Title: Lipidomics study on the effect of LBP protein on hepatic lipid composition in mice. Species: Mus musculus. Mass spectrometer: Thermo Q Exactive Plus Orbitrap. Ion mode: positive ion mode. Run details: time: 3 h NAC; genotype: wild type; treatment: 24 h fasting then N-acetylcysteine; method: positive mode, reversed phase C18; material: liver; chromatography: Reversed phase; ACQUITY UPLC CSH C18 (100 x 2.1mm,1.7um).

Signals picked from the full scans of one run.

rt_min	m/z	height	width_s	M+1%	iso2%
5.87	760.5822	1.0e6	8	45	-
5.87	922.7823	9.5e5	12	64	-
5.87	924.7975	9.1e5	101	55	-
5.87	896.7676	8.8e5	15	65	-
5.87	850.7816	8.8e5	14	50	-
5.87	820.5466	7.9e5	14	64	-
5.87	848.5771	6.8e5	10	51	-
5.87	920.7682	6.7e5	12	60	-
5.87	853.7227	6.4e5	14	56	-
5.87	907.7685	5.0e5	12	52	-
5.87	419.3144	5.0e5	18	28	-
5.87	870.7518	4.9e5	16	64	-
5.87	406.3281	4.7e5	15	36	-
5.87	942.5443	3.8e5	14	51	-
5.87	855.7372	3.7e5	14	57	-
5.90	782.5664	2.1e6	8	55	21
5.90	806.5670	1.9e6	8	52	-
5.90	780.5504	1.4e6	9	46	-
5.90	544.3374	1.2e6	11	31	-
5.90	810.5983	1.1e6	8	46	15
5.90	804.5503	1.1e6	8	46	-
5.90	786.5987	9.9e5	8	46	13
5.90	828.5493	9.5e5	8	50	-
5.90	808.5812	9.1e5	8	41	-
5.90	905.7546	7.1e5	15	64	-
5.90	832.5813	6.9e5	8	48	-
5.90	750.5051	5.6e5	8	42	-
5.90	839.5594	4.8e5	14	84	-
5.90	441.2963	4.2e5	11	-	-
5.90	834.5973	4.1e5	8	37	-
5.90	756.5510	3.6e5	11	45	-
5.92	518.3205	2.7e6	9	27	-
5.92	879.7384	1.7e6	15	62	-
5.92	590.3206	1.5e6	9	31	12
5.92	546.3519	1.4e6	9	31	-
5.92	542.3204	1.2e6	9	29	-
5.92	881.7526	1.1e6	14	55	29
5.92	877.7244	1.0e6	15	66	-
5.92	886.5567	8.1e5	7	70	-
5.92	846.5593	8.0e5	11	50	-
